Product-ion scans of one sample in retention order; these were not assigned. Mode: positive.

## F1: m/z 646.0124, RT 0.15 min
644.0110 (999)
319.9798 (115)
176.0710 (83)
490.0726 (68)
389.8652 (61)
580.8680 (61)
497.9816 (60)
368.9325 (57)
132.9849 (56)
448.8395 (55)
380.8640 (53)
527.3850 (52)
386.8412 (52)
529.4991 (52)

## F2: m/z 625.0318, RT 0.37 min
622.0286 (999)
623.0317 (341)
540.0063 (147)
477.9889 (57)
558.0199 (53)
475.9943 (48)
393.9695 (38)
455.9861 (38)

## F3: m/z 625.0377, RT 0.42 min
622.0292 (999)
623.0328 (323)
540.0067 (143)
477.9884 (54)
558.0148 (44)
541.0072 (44)
393.9715 (36)
475.9920 (30)

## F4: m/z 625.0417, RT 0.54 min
622.0289 (999)
623.0325 (331)
540.0063 (125)
477.9882 (57)
558.0173 (44)
541.0063 (37)
393.9698 (36)
475.9944 (31)

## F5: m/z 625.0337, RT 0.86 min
622.0288 (999)
623.0311 (305)
540.0048 (149)
558.0146 (55)
477.9889 (47)
541.0068 (38)
475.9924 (38)
393.9689 (34)
455.9880 (33)

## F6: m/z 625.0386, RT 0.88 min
622.0291 (999)
623.0323 (333)
540.0065 (138)
477.9910 (51)
558.0173 (44)
541.0073 (36)
393.9715 (36)
475.9907 (31)

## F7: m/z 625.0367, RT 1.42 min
622.0287 (999)
623.0330 (307)
540.0051 (130)
558.0187 (49)
477.9874 (47)
541.0059 (38)
475.9959 (31)

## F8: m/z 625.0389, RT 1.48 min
622.0287 (999)
623.0316 (372)
540.0075 (136)
477.9872 (58)
541.0125 (39)
558.0193 (38)
393.9720 (36)
475.9942 (33)
455.9877 (31)

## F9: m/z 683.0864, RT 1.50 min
622.0302 (999)
623.0343 (127)
540.0063 (108)
624.0421 (35)

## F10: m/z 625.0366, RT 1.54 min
622.0291 (999)
623.0311 (340)
540.0064 (122)
477.9897 (50)
558.0154 (47)
475.9931 (37)
393.9707 (35)
541.0096 (33)
415.9727 (32)
455.9868 (30)

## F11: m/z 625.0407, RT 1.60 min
622.0291 (999)
623.0332 (383)
540.0049 (161)
477.9894 (55)
475.9942 (54)
558.0164 (52)
393.9717 (42)
541.0106 (39)

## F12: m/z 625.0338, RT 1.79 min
622.0288 (999)
623.0315 (341)
540.0056 (123)
477.9893 (52)
558.0158 (40)
475.9940 (39)
393.9721 (37)

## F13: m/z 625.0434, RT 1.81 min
622.0294 (999)
623.0314 (315)
540.0051 (144)
477.9908 (62)
558.0163 (41)
475.9918 (32)
393.9690 (30)

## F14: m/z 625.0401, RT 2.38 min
622.0286 (999)
623.0315 (358)
540.0068 (140)
477.9880 (63)
558.0179 (39)
393.9692 (39)
541.0087 (35)
455.9871 (33)

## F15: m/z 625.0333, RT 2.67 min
622.0292 (999)
623.0320 (290)
540.0052 (130)
477.9892 (62)
558.0161 (44)
475.9922 (40)
393.9696 (38)
541.0094 (31)

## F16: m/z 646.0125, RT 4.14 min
644.0114 (999)
621.1047 (58)
545.9042 (57)
427.4803 (56)
449.1721 (55)
89.0618 (51)
355.7775 (49)
475.2331 (49)
489.0150 (49)
385.0182 (48)
417.1026 (47)
484.4849 (47)
305.9845 (46)
602.9850 (46)
389.9201 (46)
496.9635 (46)
561.0261 (44)
282.0600 (44)
434.4701 (43)
581.0538 (43)
272.9666 (42)
292.9037 (42)

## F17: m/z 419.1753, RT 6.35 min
419.1791 (999)
401.1614 (399)
383.1601 (274)
365.1437 (246)
121.0668 (114)
197.9527 (110)
280.0369 (107)
263.9511 (104)
196.8894 (103)
313.9673 (100)
87.9518 (96)
162.9998 (96)
402.1688 (96)
228.1147 (91)
384.1523 (88)
247.0008 (87)
266.9424 (86)
136.9161 (83)
268.8129 (81)
286.0627 (81)
217.0414 (78)
334.9629 (78)
212.8488 (77)

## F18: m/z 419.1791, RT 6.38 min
419.1787 (999)
401.1645 (346)
365.1471 (274)
383.1518 (198)
354.0063 (123)
99.0376 (111)
299.0601 (107)
174.0173 (89)
280.9479 (87)
394.0423 (84)
198.9748 (82)
371.8507 (82)
271.0797 (81)
220.9096 (80)
375.1754 (79)
288.1974 (78)
358.8814 (75)
378.3418 (75)
149.0245 (72)
209.0459 (71)
197.0113 (69)
287.1720 (69)

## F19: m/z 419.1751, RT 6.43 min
419.1776 (999)
401.1611 (218)
365.1464 (214)
383.1591 (145)
402.1858 (113)
225.0472 (83)
303.8940 (72)
219.0677 (68)
233.9519 (65)
395.1319 (65)
392.3477 (64)
241.2663 (61)
268.0461 (61)
309.0354 (59)
401.0278 (56)
220.9326 (56)
304.8877 (56)
185.0265 (54)
403.1662 (54)
215.0329 (52)
275.1905 (52)
295.9514 (52)

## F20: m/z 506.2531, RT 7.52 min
105.0699 (999)
249.1108 (352)
106.0737 (309)
119.0498 (271)
121.0627 (123)
157.0988 (88)
93.0732 (70)
247.0985 (59)
249.1636 (55)
145.1116 (54)
349.0338 (53)
250.1180 (51)
353.8751 (51)
252.0279 (49)
167.0960 (48)
233.1200 (48)
335.0868 (48)
496.8247 (47)
297.9214 (46)
318.7436 (45)
155.0843 (44)
435.2580 (44)
163.0726 (42)
142.0726 (40)
103.0537 (40)
213.0482 (39)
334.9958 (38)
420.7585 (38)

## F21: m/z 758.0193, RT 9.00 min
758.0203 (999)
331.2164 (168)
621.4148 (159)
505.3346 (156)
117.0884 (133)
184.0742 (100)
389.2523 (86)
622.4442 (84)
500.7928 (75)
447.2914 (73)
206.1240 (71)
738.5067 (68)
506.3405 (63)
679.4669 (63)
184.8917 (62)
234.1796 (57)
319.8270 (56)
251.1826 (56)
737.5137 (56)
564.3814 (55)
371.2328 (54)
189.1146 (54)
227.0270 (53)
215.1656 (52)
426.2993 (52)
644.0281 (52)
415.7162 (51)

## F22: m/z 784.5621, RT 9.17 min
447.2975 (999)
563.3777 (916)
621.4233 (593)
175.1292 (570)
390.2505 (552)
233.1752 (468)
505.3352 (461)
389.2563 (459)
99.0854 (357)
561.3647 (336)
448.2948 (331)
719.4797 (329)
184.8945 (310)
679.4517 (310)
117.0921 (308)
135.1090 (292)
271.1871 (287)
737.5108 (285)
215.1959 (276)
255.1576 (271)
622.4221 (239)
115.1033 (236)
200.8647 (230)
301.2029 (230)
621.3788 (225)
294.8041 (218)
483.3686 (218)
344.0614 (216)

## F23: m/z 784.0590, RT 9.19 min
447.2993 (999)
563.3741 (941)
505.3324 (700)
679.4636 (551)
621.4122 (496)
117.0906 (479)
331.2177 (390)
738.5060 (366)
284.8115 (318)
320.7706 (315)
420.8238 (310)
506.3325 (299)
270.8150 (270)
115.0751 (255)
273.0851 (253)
520.6479 (245)
450.9209 (231)
157.1191 (207)
184.0741 (205)
389.2615 (205)
266.0930 (202)
289.9749 (202)
357.1620 (200)
359.8302 (195)
283.0972 (193)
402.9765 (193)
423.0123 (193)
175.1334 (190)

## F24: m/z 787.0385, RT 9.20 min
787.0432 (999)
389.2586 (165)
175.1336 (154)
505.3401 (111)
679.4664 (102)
621.4178 (102)
785.5300 (90)
331.2077 (70)
448.2957 (70)
98.0669 (65)
622.4202 (60)
189.9625 (59)
447.2875 (59)
186.1208 (59)
699.9676 (56)
176.0636 (54)
313.1959 (53)
173.1579 (51)
509.6915 (50)
184.8862 (50)
320.7948 (48)
563.3846 (48)
332.2233 (47)
461.9165 (47)
652.5312 (47)
284.8270 (46)
621.6013 (45)
621.5054 (45)

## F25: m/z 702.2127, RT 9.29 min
355.0713 (999)
223.0638 (703)
359.0289 (549)
299.0641 (535)
285.0077 (445)
225.0452 (342)
356.0678 (314)
429.0930 (276)
357.0671 (240)
361.0342 (131)
430.0967 (125)
267.0034 (119)
281.0511 (119)
224.0657 (112)
303.0193 (112)
341.0264 (110)
371.1039 (110)
375.0895 (108)
300.0664 (103)
304.0203 (98)
227.0432 (92)
360.0362 (92)
447.7117 (78)
207.0348 (73)
445.1135 (72)
123.0550 (67)
374.0904 (67)
267.9968 (66)

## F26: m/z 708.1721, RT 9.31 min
708.1703 (999)
357.0645 (134)
287.0015 (128)
341.0308 (97)
206.0975 (91)
133.9787 (88)
362.0355 (87)
302.8232 (84)
422.7071 (80)
189.0215 (80)
344.0254 (75)
225.0439 (73)
432.0955 (73)
431.9359 (71)
581.0322 (66)
204.0828 (65)
346.1709 (63)
493.3159 (63)
303.0588 (61)
566.9107 (61)
622.0480 (61)

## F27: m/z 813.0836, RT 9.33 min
563.3795 (999)
505.3294 (796)
679.4652 (675)
447.2917 (670)
157.1193 (518)
680.4620 (490)
621.4152 (431)
795.5493 (410)
313.2003 (375)
448.2979 (367)
117.0902 (349)
389.2482 (296)
564.3924 (295)
737.5027 (295)
233.1743 (270)
719.4880 (234)
185.1192 (220)
796.5481 (220)
140.0716 (198)
348.1693 (190)
162.9096 (182)
291.2148 (179)
503.3227 (179)
174.0269 (177)
215.1630 (177)
176.1332 (174)
738.9649 (174)
657.5132 (172)

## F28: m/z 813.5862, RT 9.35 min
117.0904 (999)
175.1327 (990)
447.2893 (837)
563.3823 (811)
737.5018 (644)
233.1742 (612)
505.3383 (593)
506.3308 (490)
795.5457 (490)
115.0781 (486)
679.4527 (477)
389.2505 (447)
621.4236 (441)
390.2538 (426)
234.1817 (357)
387.2361 (314)
244.1672 (304)
622.4183 (304)
735.5007 (304)
564.3807 (289)
738.5190 (257)
680.4839 (255)
561.3671 (248)
545.3672 (237)
215.1443 (235)
157.1201 (227)
313.2039 (225)
466.6704 (225)

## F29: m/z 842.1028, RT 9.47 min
563.3759 (999)
175.1326 (950)
679.4606 (923)
447.2943 (580)
795.5409 (541)
389.2538 (531)
621.4202 (530)
233.1838 (479)
117.0929 (372)
680.4525 (362)
445.2734 (357)
737.5065 (351)
564.3821 (341)
157.1026 (337)
291.2189 (299)
448.2979 (259)
505.3262 (239)
215.1661 (226)
735.4894 (204)
561.3648 (200)
332.2361 (187)
503.3138 (173)
97.0689 (171)
284.8174 (171)
108.0869 (170)
293.2164 (159)
622.4374 (157)
777.5384 (152)

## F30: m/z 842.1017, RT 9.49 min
505.3325 (999)
737.5053 (878)
389.2556 (863)
621.4127 (799)
447.2919 (779)
563.3799 (719)
679.4703 (605)
233.1794 (590)
448.2936 (439)
564.3810 (426)
175.1333 (371)
503.3186 (370)
429.2874 (364)
795.5717 (356)
483.3558 (305)
387.2415 (300)
115.0761 (272)
371.2474 (234)
506.3444 (230)
622.4153 (220)
680.4672 (219)
117.0955 (210)
796.5574 (204)
619.4136 (202)
234.1643 (197)
313.1959 (192)
331.2088 (187)
203.1080 (182)

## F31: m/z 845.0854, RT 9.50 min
845.0839 (999)
679.4695 (140)
621.4142 (137)
505.3484 (97)
389.2529 (95)
233.1778 (92)
622.4335 (83)
795.5490 (75)
563.3854 (70)
737.4962 (68)
738.5054 (68)
623.4282 (67)
313.1982 (64)
447.2903 (57)
843.5787 (52)
506.3476 (50)
331.2114 (48)
680.4661 (44)
255.1563 (43)
318.2850 (38)
157.1256 (38)
387.2308 (36)
175.1339 (36)
496.3882 (36)
564.3921 (34)
487.3100 (34)
735.4824 (33)
179.9737 (33)

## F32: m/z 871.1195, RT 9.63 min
447.2942 (999)
621.4186 (883)
175.1343 (858)
737.5084 (828)
389.2487 (823)
795.5482 (770)
505.3356 (656)
563.3764 (631)
117.0877 (483)
679.4684 (473)
233.1754 (458)
115.0800 (450)
738.4993 (438)
796.5552 (428)
506.3391 (385)
507.3441 (367)
331.2189 (357)
390.2478 (345)
680.4819 (330)
854.5939 (324)
564.3801 (319)
99.0807 (304)
681.4641 (277)
313.1919 (259)
407.3291 (257)
622.4274 (236)
483.3680 (224)
291.2120 (222)

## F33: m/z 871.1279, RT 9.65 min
679.4558 (999)
563.3781 (851)
389.2511 (793)
117.0896 (790)
621.4189 (790)
505.3342 (677)
737.4976 (561)
447.2934 (507)
506.3370 (456)
175.1333 (442)
680.4719 (403)
390.2571 (398)
854.5906 (389)
157.1215 (375)
795.5373 (335)
233.1770 (331)
622.4220 (330)
115.0757 (303)
853.5786 (274)
564.3801 (265)
429.2746 (255)
503.3187 (245)
273.1654 (242)
561.3454 (224)
448.3007 (221)
677.4326 (220)
796.5494 (189)
425.3083 (186)

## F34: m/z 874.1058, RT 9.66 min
874.1051 (999)
505.3352 (140)
447.2950 (135)
389.2514 (119)
795.5471 (108)
621.4209 (104)
563.3750 (97)
175.1326 (88)
796.5547 (81)
738.5017 (80)
679.4596 (79)
872.5868 (79)
737.4985 (74)
622.4250 (57)
233.1725 (54)
255.1546 (50)
331.2097 (46)
680.4626 (45)
291.2174 (43)
853.5970 (43)
506.3432 (42)
489.3389 (41)
871.1218 (38)
677.4368 (37)
285.8125 (36)
371.2404 (36)
115.0812 (36)
623.4269 (35)

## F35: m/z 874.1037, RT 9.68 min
874.1028 (999)
389.2555 (185)
563.3762 (179)
737.4996 (154)
795.5544 (120)
621.4283 (94)
853.6071 (87)
505.3463 (86)
175.1375 (77)
561.3531 (73)
680.4559 (72)
233.1729 (70)
390.2582 (69)
854.5685 (66)
679.4620 (61)
564.3716 (52)
866.6202 (51)
184.8875 (48)
545.3672 (45)
291.2111 (45)
779.0212 (45)
99.0786 (44)
543.3463 (43)
203.9325 (43)
507.3508 (42)
793.5441 (42)
506.3423 (42)
738.5071 (42)

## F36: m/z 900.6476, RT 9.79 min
447.2907 (999)
795.5468 (988)
737.5039 (794)
389.2517 (790)
157.1221 (786)
621.4162 (722)
680.4637 (663)
117.0942 (613)
679.4602 (609)
233.1740 (599)
505.3345 (548)
175.1332 (384)
186.1218 (377)
854.5884 (333)
738.5138 (328)
622.4220 (319)
506.3446 (305)
563.3779 (304)
429.2838 (302)
115.0780 (300)
313.1929 (290)
853.5780 (280)
448.2903 (276)
190.9035 (199)
309.2257 (199)
177.1213 (182)
159.1438 (177)
387.2368 (177)

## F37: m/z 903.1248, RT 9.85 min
903.1233 (999)
622.4258 (233)
853.5901 (214)
679.4504 (181)
737.5159 (179)
233.1750 (178)
140.0678 (147)
176.1349 (142)
331.2087 (141)
389.2626 (121)
224.1671 (117)
547.1188 (103)
795.5576 (102)
338.1027 (98)
621.4160 (97)
447.2963 (95)
727.9778 (95)
793.5225 (94)
449.3064 (90)
739.5630 (86)
157.1023 (84)
569.4520 (79)
564.3771 (78)
596.0828 (77)
468.7909 (76)
276.0069 (75)
117.0937 (74)
400.7290 (74)

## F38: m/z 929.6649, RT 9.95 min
679.4576 (999)
796.5421 (958)
853.5882 (919)
233.1730 (909)
737.5017 (892)
175.1338 (804)
621.4291 (761)
389.2582 (720)
795.5430 (630)
117.0897 (607)
447.2952 (597)
563.3758 (548)
157.1207 (496)
505.3393 (460)
371.2473 (363)
680.4781 (353)
854.5887 (322)
425.3115 (308)
448.3181 (295)
561.3521 (279)
911.6260 (267)
115.0664 (265)
678.4587 (252)
913.6322 (248)
500.3761 (246)
302.2104 (234)
429.2814 (234)
133.0871 (230)

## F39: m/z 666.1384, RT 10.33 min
563.3785 (999)
389.2497 (997)
447.2934 (771)
621.4316 (606)
622.0319 (569)
505.3315 (550)
380.2475 (400)
496.8301 (380)
663.5021 (346)
284.8176 (344)
410.2655 (344)
546.4009 (342)
622.4132 (337)
175.1348 (324)
437.7822 (324)
136.0628 (316)
268.8227 (303)
429.2823 (294)
390.2555 (292)
184.8936 (290)
409.7726 (284)
117.0891 (271)
487.3406 (264)
525.3506 (258)
438.2874 (253)
612.8975 (253)
313.1999 (249)
664.4644 (249)

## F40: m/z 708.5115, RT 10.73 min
495.2687 (999)
607.3899 (972)
551.3309 (914)
663.4556 (587)
608.3988 (388)
552.3317 (381)
664.4582 (291)
496.2697 (280)
706.4835 (232)
706.8199 (177)
706.1470 (170)
439.2039 (152)
609.3916 (80)
665.4681 (76)
440.2087 (63)
553.3332 (60)
206.8930 (52)
380.2460 (46)
132.9861 (45)
383.1425 (38)
467.2996 (35)
583.8968 (33)
175.0377 (32)
610.3917 (32)
706.4254 (30)

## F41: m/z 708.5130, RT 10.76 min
551.3274 (999)
495.2674 (978)
607.3925 (838)
663.4532 (628)
552.3337 (402)
664.4595 (274)
439.2046 (273)
496.2692 (267)
608.3959 (265)
706.4792 (108)
497.2712 (84)
609.3958 (68)
553.3419 (67)
665.4650 (57)
706.1556 (55)
134.0207 (48)
440.2041 (40)
706.8248 (33)

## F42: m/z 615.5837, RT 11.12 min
615.5814 (999)
274.0634 (118)
559.5232 (110)
365.7340 (82)
120.9884 (81)
148.9403 (80)
107.0843 (74)
249.9336 (71)
366.7427 (71)
331.1274 (68)
287.1115 (67)
301.1804 (66)
256.8246 (65)
398.1092 (62)
243.0038 (61)
272.0076 (61)
328.9886 (60)
342.7742 (59)
557.1710 (59)
201.0775 (58)
159.0357 (57)
162.1152 (57)
306.8465 (55)

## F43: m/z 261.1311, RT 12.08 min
261.1315 (999)
90.9799 (87)
178.1558 (79)
110.0967 (50)
121.0754 (48)
143.0383 (46)
202.1395 (44)
168.0558 (43)
259.1174 (42)
176.1162 (40)
124.0888 (39)
188.1415 (39)
259.2035 (39)
164.1062 (38)
179.1023 (35)
134.0931 (34)

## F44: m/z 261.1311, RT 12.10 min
261.1301 (999)
178.1543 (101)
137.0928 (65)
91.0540 (51)
215.1479 (46)
151.0858 (42)
121.0972 (41)
202.1143 (41)
227.8881 (39)
144.0187 (37)
192.0777 (35)
205.1119 (35)
112.0974 (33)
133.0687 (33)
148.1066 (33)
175.0852 (33)
232.1506 (33)
203.1571 (32)
184.0996 (32)
221.1746 (32)
243.0845 (31)
179.1666 (31)
145.0482 (30)
152.0779 (30)
174.1308 (30)
183.0932 (30)
178.1187 (30)

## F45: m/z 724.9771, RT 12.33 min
701.9618 (999)
703.9597 (475)
683.9518 (234)
681.9577 (165)
702.9634 (145)
711.9550 (131)
582.0175 (121)
685.9513 (79)
602.0219 (75)
713.9575 (57)
704.9661 (48)
724.9710 (39)
663.9464 (33)
619.9351 (33)
637.9449 (32)
562.0160 (30)

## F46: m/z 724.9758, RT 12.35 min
701.9615 (999)
703.9595 (473)
683.9530 (168)
681.9523 (162)
702.9663 (138)
711.9610 (134)
602.0217 (112)
685.9479 (87)
713.9549 (64)
724.9733 (52)
582.0135 (46)
704.9727 (42)
682.9630 (34)
637.9443 (32)
622.0201 (31)

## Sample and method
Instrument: impact
Method: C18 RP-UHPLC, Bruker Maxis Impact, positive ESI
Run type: blank
Study: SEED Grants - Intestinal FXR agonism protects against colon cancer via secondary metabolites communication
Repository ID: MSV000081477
